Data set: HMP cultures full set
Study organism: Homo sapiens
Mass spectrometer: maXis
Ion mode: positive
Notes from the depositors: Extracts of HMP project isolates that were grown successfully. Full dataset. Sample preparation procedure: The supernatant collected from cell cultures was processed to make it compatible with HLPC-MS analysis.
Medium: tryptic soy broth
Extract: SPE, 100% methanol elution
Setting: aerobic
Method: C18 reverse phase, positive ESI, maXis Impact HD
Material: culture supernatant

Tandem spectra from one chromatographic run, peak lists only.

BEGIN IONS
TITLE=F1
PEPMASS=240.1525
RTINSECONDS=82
84.0807 3
86.0961 100
87.0986 6
95.0581 3
110.0712 53
156.0771 62
157.0803 6
162.1015 4
166.0606 5
183.1487 4
199.1795 9
207.1227 3
211.1394 3
235.1187 22
END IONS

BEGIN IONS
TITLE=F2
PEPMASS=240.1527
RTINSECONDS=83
86.0963 100
87.0986 5
110.0710 51
111.0757 3
138.0610 3
156.0768 80
157.0798 5
158.0820 2
166.0607 6
199.1804 17
211.1452 4
234.1201 3
235.1187 20
236.1183 2
END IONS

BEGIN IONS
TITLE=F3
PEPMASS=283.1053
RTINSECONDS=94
84.0764 21
84.9581 17
85.9634 20
101.0669 13
110.0703 27
129.1090 24
130.0608 20
139.1246 14
155.0989 15
173.1356 25
197.1264 29
233.1474 14
235.0855 20
283.1021 100
END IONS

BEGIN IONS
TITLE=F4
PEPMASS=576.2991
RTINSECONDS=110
110.0706 35
120.0796 19
155.0918 30
213.1223 24
217.1194 41
235.1176 23
245.1272 24
266.1241 38
314.1705 100
315.1722 20
331.1616 28
419.7184 32
428.2147 31
576.2966 48
END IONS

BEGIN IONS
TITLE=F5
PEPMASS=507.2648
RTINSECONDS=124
84.0803 9
110.0704 57
120.0795 4
129.1009 15
147.1113 8
226.1538 5
244.1649 39
245.1678 5
266.1603 11
371.6873 5
377.1905 6
395.2051 5
434.2115 4
507.2650 100
END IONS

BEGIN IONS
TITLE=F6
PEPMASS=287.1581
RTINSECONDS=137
112.0852 18
113.0696 5
116.0689 100
120.0789 18
127.0846 18
142.0959 31
155.0801 9
156.0930 5
157.1071 5
169.1067 18
186.1330 28
197.1009 9
214.1275 72
215.1291 5
END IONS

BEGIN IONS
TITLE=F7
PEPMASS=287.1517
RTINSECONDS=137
112.0830 10
116.0666 100
117.0697 6
120.0764 11
127.0822 9
142.0929 38
155.0767 6
156.0900 5
157.1034 4
169.1024 10
186.1286 16
197.0961 5
214.1227 67
215.1256 5
END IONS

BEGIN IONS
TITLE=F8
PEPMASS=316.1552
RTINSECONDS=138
84.0409 14
86.0932 19
104.0492 19
112.0822 20
120.0766 13
129.0981 22
183.1175 18
188.0876 14
200.1429 18
213.0808 12
229.1487 28
240.1255 12
272.1266 100
273.1304 11
END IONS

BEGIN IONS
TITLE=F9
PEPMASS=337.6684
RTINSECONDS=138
84.0414 7
115.0828 3
130.0456 17
136.0713 9
143.1131 70
144.1160 4
147.0715 21
171.1073 15
227.0951 13
233.1210 21
244.1213 100
245.1241 9
261.1146 14
268.1584 4
END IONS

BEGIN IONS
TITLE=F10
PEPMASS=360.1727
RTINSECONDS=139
86.0917 3
116.0638 35
120.0741 33
121.0763 2
217.1217 100
218.1238 11
245.1150 64
246.1178 6
247.0971 7
263.1244 33
264.1282 4
360.1721 18
END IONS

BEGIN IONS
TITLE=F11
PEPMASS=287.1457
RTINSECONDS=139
86.0913 11
110.0647 10
112.0802 10
116.0640 100
120.0739 18
127.0796 14
129.0947 5
142.0898 29
155.0730 5
169.0974 11
186.1258 16
197.0907 5
214.1182 62
215.1218 9
END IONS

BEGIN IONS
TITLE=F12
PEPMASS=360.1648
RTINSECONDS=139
86.0902 4
116.0611 31
120.0716 30
121.0748 2
217.1171 100
218.1196 11
245.1099 62
246.1127 6
247.0928 3
263.1194 29
264.1221 3
360.1654 14
END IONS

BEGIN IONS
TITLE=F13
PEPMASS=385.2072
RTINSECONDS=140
86.0876 9
127.0738 15
155.0662 13
169.1163 4
171.0949 3
215.1183 100
216.1215 9
268.1403 4
272.1344 34
273.1393 4
339.2064 3
385.2067 9
END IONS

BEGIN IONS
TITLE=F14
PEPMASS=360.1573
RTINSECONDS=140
86.0876 4
104.0424 18
116.0592 17
120.0687 19
201.0861 11
217.1125 61
218.1157 6
229.0789 10
229.1326 100
230.1351 8
245.1049 34
246.1081 4
263.1138 16
360.1594 33
END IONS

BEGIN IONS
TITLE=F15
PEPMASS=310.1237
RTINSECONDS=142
84.0682 12
104.0379 75
120.0635 12
129.0840 9
130.0678 8
147.0919 16
199.0867 4
217.1031 18
226.1237 9
244.1315 100
245.0981 13
245.1267 9
279.0766 4
286.1257 8
END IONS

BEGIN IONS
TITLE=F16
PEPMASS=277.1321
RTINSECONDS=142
84.0324 54
84.0688 22
86.0844 79
115.0708 20
120.0655 15
130.0325 53
136.0559 29
147.0553 16
169.1101 26
183.1241 28
197.0999 16
211.1152 100
227.0720 38
244.0939 54
END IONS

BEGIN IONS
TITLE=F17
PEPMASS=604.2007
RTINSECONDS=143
116.0515 12
136.0534 29
169.1061 25
197.0962 12
227.0659 25
229.0800 7
233.0912 14
261.0812 20
326.1195 9
360.1324 14
441.1628 9
489.1552 45
490.1596 11
604.1995 100
END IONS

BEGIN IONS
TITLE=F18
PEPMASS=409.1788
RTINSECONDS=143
83.0467 23
86.0822 10
139.1003 98
140.1038 8
153.0777 8
167.0905 49
168.0931 4
169.1058 6
195.0811 100
196.0843 9
197.0963 5
199.1488 4
215.1041 33
298.1281 10
END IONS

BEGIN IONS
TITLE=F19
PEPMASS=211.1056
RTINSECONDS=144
86.0800 12
98.0416 6
99.0448 1
114.0702 5
127.0598 1
138.1018 6
153.0363 1
154.0452 14
155.0506 2
155.1255 4
166.0928 2
183.1153 10
194.0809 1
211.1056 100
END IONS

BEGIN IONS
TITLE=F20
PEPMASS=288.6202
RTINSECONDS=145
83.0430 3
86.0786 26
95.0404 3
110.0485 100
111.0508 5
116.0466 74
117.0490 4
138.0378 4
161.0758 4
178.0973 24
223.1097 41
224.1125 3
251.0990 46
252.1014 6
END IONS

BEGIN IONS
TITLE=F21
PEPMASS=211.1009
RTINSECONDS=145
86.0787 14
98.0398 8
114.0669 3
127.0613 1
138.0991 6
139.1027 1
153.0339 2
154.0416 14
155.0474 2
155.1228 3
183.1118 12
184.1152 1
194.0782 1
211.1009 100
END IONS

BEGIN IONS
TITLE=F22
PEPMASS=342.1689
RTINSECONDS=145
86.0786 11
183.1121 8
211.1011 10
229.1080 100
230.1109 9
342.1691 18
END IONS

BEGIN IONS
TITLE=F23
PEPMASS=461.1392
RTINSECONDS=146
101.0474 4
104.0290 3
110.0461 10
157.0612 14
178.0936 3
205.0537 16
223.1051 5
229.1029 100
230.1057 11
233.0432 5
251.0936 8
END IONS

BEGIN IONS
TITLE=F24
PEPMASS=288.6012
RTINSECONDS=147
86.0729 27
110.0413 100
111.0435 5
116.0390 81
117.0418 5
138.0285 4
161.0653 4
178.0856 20
183.0998 3
206.0742 3
223.0952 45
224.0986 4
251.0827 53
252.0852 7
END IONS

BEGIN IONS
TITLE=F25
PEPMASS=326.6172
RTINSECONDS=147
84.0213 9
86.0727 37
130.0143 14
147.0360 23
169.0877 23
185.1152 44
191.0947 6
197.0751 14
211.0877 4
213.1027 18
227.0414 16
244.0636 100
245.0665 10
310.1295 15
END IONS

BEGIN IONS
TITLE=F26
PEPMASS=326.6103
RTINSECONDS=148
86.0710 71
116.0365 38
120.0451 15
128.0702 44
130.0112 24
147.0332 24
169.0845 33
185.1110 41
197.0728 15
213.0987 16
217.0655 21
244.0584 100
245.0420 28
310.1215 20
END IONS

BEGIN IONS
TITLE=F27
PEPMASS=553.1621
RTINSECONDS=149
86.0693 5
167.0292 9
183.0927 7
184.0503 6
211.0782 10
212.0370 14
229.0833 40
239.0648 6
309.0487 11
325.0859 20
326.0732 6
343.0913 11
440.1128 20
553.1625 100
END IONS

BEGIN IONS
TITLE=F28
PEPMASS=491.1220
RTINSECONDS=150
86.0676 2
119.0091 2
120.0404 7
136.0300 31
199.0410 3
217.0611 3
227.0267 2
229.0782 100
230.0806 11
235.0655 11
245.0452 3
263.0505 6
344.0669 10
374.0482 3
END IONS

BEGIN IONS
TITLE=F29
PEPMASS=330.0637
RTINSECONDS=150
86.0678 24
102.0207 18
120.0402 39
130.0069 14
143.0694 25
148.0106 25
169.0407 18
171.0549 31
185.1008 16
194.0586 16
217.0609 60
245.0340 100
246.0378 12
268.0756 39
END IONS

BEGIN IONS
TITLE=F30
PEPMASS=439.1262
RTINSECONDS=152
86.0633 18
98.0224 8
120.0353 2
126.0065 8
183.0802 35
184.0838 3
211.0645 58
212.0672 7
229.0685 57
230.0723 6
326.0851 100
327.0875 14
328.0880 3
439.1260 24
END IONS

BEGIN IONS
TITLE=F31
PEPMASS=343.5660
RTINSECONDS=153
86.0629 19
112.0408 22
116.0238 32
142.0404 32
156.0149 12
156.0324 13
164.0155 12
169.0386 16
186.0578 12
214.0448 40
215.0473 10
229.0631 100
230.0661 13
311.0621 10
END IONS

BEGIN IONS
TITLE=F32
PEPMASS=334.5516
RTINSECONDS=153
86.0616 74
110.0271 17
116.0236 23
125.0212 14
141.0463 11
156.0397 26
167.0157 24
183.0755 12
184.0344 12
194.9979 15
201.0429 100
212.0181 70
229.0254 17
229.0632 57
END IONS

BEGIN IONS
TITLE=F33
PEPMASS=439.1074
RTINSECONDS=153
86.0600 31
98.0186 3
116.0215 19
183.0724 47
184.0755 5
211.0557 100
212.0583 11
229.0588 28
296.1097 4
324.0927 59
325.0946 10
326.0707 34
327.0735 5
439.1075 68
END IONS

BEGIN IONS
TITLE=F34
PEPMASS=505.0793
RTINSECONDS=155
86.0583 6
136.0153 18
229.0536 100
230.0570 12
249.0495 12
277.0321 4
END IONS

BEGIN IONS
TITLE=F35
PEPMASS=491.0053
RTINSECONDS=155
104.0042 48
116.0166 36
120.0248 86
181.0139 13
201.0125 31
217.0330 35
228.9941 47
229.0478 14
245.0153 58
263.0166 55
360.0250 38
375.9944 99
376.9972 22
491.0049 100
END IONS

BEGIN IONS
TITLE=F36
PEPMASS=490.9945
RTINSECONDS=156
104.0019 54
116.0140 41
120.0223 86
181.0090 13
201.0084 27
217.0282 34
228.9896 44
229.0433 24
245.0099 49
263.0115 59
360.0181 40
375.9868 99
376.9885 20
490.9945 100
END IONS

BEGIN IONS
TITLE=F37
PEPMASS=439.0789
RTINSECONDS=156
86.0544 57
116.0141 33
183.0605 56
185.0755 16
197.0332 7
211.0417 100
212.0454 11
213.0562 34
229.0440 48
324.0705 47
325.0732 9
326.0501 42
342.0727 15
439.0789 62
END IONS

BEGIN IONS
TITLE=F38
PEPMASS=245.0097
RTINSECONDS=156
98.0125 12
99.0145 1
120.0228 48
121.0255 3
125.0097 2
130.9859 1
137.0039 1
152.9922 2
153.9985 31
155.0004 3
172.0290 5
217.0263 6
218.0296 3
245.0096 100
END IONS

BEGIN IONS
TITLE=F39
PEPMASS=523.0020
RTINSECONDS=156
116.0134 27
120.0223 69
136.0092 68
215.0345 32
217.0290 30
233.0158 34
245.0090 31
260.9964 68
261.9992 11
263.0121 47
360.0172 34
407.9936 52
408.9971 11
523.0015 100
END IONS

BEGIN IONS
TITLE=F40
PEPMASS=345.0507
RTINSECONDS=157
86.0537 24
110.0166 100
111.0186 7
116.0128 23
137.9979 6
165.9788 6
178.0460 36
211.0400 5
217.0426 6
223.0451 59
224.0464 7
229.0419 62
251.0265 78
252.0273 8
END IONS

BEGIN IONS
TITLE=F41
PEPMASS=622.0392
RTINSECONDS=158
116.0175 17
120.0255 18
136.0132 41
217.0343 53
218.0370 6
235.0368 16
245.0167 59
246.0190 10
263.0190 27
360.0273 100
361.0304 21
507.0280 9
523.0148 6
622.0389 6
END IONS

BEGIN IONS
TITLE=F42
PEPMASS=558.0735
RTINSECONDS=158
171.0709 3
199.0532 3
229.0491 3
263.0187 24
264.0221 3
296.0621 2
360.0273 100
361.0304 21
END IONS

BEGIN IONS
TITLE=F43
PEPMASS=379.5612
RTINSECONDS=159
84.0117 23
102.0152 45
118.0398 96
120.0340 40
143.0625 58
171.0472 43
199.0310 28
217.0503 100
227.0139 67
229.0285 40
245.0335 72
268.0618 43
326.0460 24
344.0481 65
END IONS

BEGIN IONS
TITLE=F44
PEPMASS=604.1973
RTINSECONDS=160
110.0440 35
116.0420 19
138.0320 23
166.0202 100
183.1043 38
211.0924 37
229.0987 20
251.0877 16
279.0758 51
326.1279 66
489.1620 59
490.1649 15
586.1923 16
604.1971 76
END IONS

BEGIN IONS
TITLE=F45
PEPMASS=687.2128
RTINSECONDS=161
120.0594 15
157.0694 8
167.0518 16
185.0598 10
189.0540 11
207.0769 10
212.0655 16
217.0441 23
229.1147 100
230.1180 11
288.0694 12
309.0905 8
440.1734 28
534.1247 9
END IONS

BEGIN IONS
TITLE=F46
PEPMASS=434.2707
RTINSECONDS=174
86.0965 36
120.0798 18
132.1014 39
169.1335 71
184.1384 8
197.1287 68
198.1347 10
247.1663 24
295.1897 18
296.1960 48
297.2018 9
342.1817 12
395.2661 100
396.2692 20
END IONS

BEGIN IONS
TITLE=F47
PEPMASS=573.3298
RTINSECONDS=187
86.0952 13
120.0821 8
136.0736 7
176.1079 32
218.1179 100
219.1216 20
229.1566 55
246.1137 34
317.1839 16
318.1890 7
345.1823 63
346.1894 7
473.2771 18
573.3348 10
END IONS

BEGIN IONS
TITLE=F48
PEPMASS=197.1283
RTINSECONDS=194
98.0592 15
120.0776 7
125.9826 5
134.0176 10
136.1121 7
137.1036 7
141.1305 9
142.1413 7
153.0632 6
154.0744 16
168.1609 7
170.1338 11
173.0061 7
197.1299 100
END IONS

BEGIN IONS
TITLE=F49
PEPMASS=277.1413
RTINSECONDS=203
107.0453 7
119.0484 6
129.1005 10
149.0182 6
151.0191 6
152.9510 7
167.0604 11
184.1514 6
190.0959 6
232.9916 6
235.0713 10
238.8294 7
275.2695 16
277.1448 100
END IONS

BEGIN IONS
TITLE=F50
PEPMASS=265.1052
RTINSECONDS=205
120.0880 10
123.0581 8
137.1175 11
166.0877 9
183.0654 13
186.1045 11
204.1665 12
215.0406 8
218.1507 7
219.1387 8
221.1021 9
237.9952 8
263.3126 5
265.1083 100
END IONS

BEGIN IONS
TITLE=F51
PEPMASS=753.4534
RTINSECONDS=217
120.0794 4
154.1226 26
155.1253 3
182.1174 10
217.1337 11
245.1270 7
253.1909 8
279.1700 8
281.1869 7
376.2219 4
473.2757 100
474.2807 25
475.2797 6
753.4540 18
END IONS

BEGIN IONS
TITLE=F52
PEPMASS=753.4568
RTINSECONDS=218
120.0810 4
154.1225 32
182.1162 8
195.1132 4
217.1340 8
245.1269 6
253.1908 6
279.1722 6
281.1844 5
376.2229 5
473.2759 100
474.2794 24
475.2832 5
753.4547 22
END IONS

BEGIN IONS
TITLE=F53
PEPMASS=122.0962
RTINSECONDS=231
105.0698 100
122.0953 17
END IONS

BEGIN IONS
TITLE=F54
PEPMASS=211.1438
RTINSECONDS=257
86.0977 14
87.9572 5
97.0184 5
98.0557 10
110.0665 5
138.1295 5
155.0849 6
156.0882 6
164.9864 5
179.0383 5
182.1133 4
183.1473 11
184.1506 6
211.1415 100
END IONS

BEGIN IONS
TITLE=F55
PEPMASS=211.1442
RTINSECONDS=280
86.0965 12
87.0975 7
95.9957 5
98.0590 6
125.9865 5
127.0879 5
138.1330 6
153.0601 5
154.0750 13
155.1560 5
179.9999 5
183.1412 5
194.1193 5
211.1416 100
END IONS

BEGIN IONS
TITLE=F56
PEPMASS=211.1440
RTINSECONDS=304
86.0966 13
98.0644 7
99.0939 7
114.0902 19
126.9736 5
138.1301 5
153.0724 6
154.0661 12
168.9387 6
169.0702 5
179.9986 5
183.1437 5
201.0831 6
211.1417 100
END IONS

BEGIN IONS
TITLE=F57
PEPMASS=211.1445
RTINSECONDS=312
86.0971 7
87.0989 9
98.0594 16
107.0405 9
125.9871 12
127.0809 8
129.1012 9
138.1268 9
157.1781 8
169.0972 15
183.1491 9
187.0394 10
197.1462 10
211.1470 100
END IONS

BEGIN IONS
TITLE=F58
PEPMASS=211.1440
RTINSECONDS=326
86.0975 39
86.9601 5
98.0585 16
125.9715 7
127.9057 4
151.9642 6
154.0721 7
154.1021 6
170.9085 6
178.9501 5
196.1223 8
211.1417 100
END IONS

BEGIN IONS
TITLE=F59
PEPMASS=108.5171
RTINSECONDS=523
78.9910 39
88.0032 96
106.0148 100
END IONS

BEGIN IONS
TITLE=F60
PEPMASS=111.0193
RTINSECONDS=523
78.9982 63
79.0542 7
80.9970 19
84.0564 20
88.0031 100
97.0084 75
98.0032 40
98.9960 17
100.0149 14
106.0145 14
109.0158 16
END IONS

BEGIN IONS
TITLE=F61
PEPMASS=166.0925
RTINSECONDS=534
83.0582 25
98.0785 14
107.0526 14
108.0420 16
120.0809 100
124.0555 13
124.0855 65
125.0866 43
138.0653 16
139.0457 11
147.0593 13
148.0875 22
149.0841 26
156.9493 11
END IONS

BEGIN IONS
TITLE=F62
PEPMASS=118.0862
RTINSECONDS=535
100.0399 15
118.0854 100
END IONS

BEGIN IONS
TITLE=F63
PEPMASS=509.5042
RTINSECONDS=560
226.2180 65
243.2440 47
244.2517 22
253.2599 20
254.2471 100
255.2483 31
271.2720 63
281.2913 37
282.2820 98
299.3129 43
309.3247 20
310.3124 77
327.3338 27
509.5081 87
END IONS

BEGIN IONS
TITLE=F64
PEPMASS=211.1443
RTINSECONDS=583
82.9440 13
86.1035 18
97.1027 13
98.0589 15
135.1173 12
151.0849 9
151.0979 11
154.0760 13
166.0608 14
170.1991 13
172.0811 10
198.9977 13
207.0251 11
211.1459 100
END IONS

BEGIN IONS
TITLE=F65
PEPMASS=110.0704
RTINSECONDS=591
78.9979 5
106.0123 12
110.0680 100
END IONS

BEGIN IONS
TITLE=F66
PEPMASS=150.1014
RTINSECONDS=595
80.9492 13
92.0432 9
94.0647 7
107.0672 9
108.0559 13
109.0746 11
110.0619 11
123.0572 12
123.0873 10
124.9683 7
133.0768 9
134.0782 20
139.0656 12
150.1040 100
END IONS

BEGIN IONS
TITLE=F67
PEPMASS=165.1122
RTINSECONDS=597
81.0408 6
83.0449 11
83.0596 26
107.0605 8
110.0677 6
116.9569 7
120.0788 8
123.0896 13
124.0864 25
125.0786 34
136.0807 7
148.0902 13
149.0801 20
165.1110 100
END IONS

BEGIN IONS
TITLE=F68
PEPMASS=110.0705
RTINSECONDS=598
78.9967 3
87.9968 4
92.0475 3
93.0463 3
97.0085 3
110.0695 100
END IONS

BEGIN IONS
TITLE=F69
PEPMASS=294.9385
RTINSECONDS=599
83.0796 6
90.9764 100
137.1338 6
147.0717 6
158.9653 50
159.0921 8
170.0679 7
185.1055 7
213.0929 11
226.9458 7
235.2394 6
238.1312 7
254.2830 8
255.2818 6
END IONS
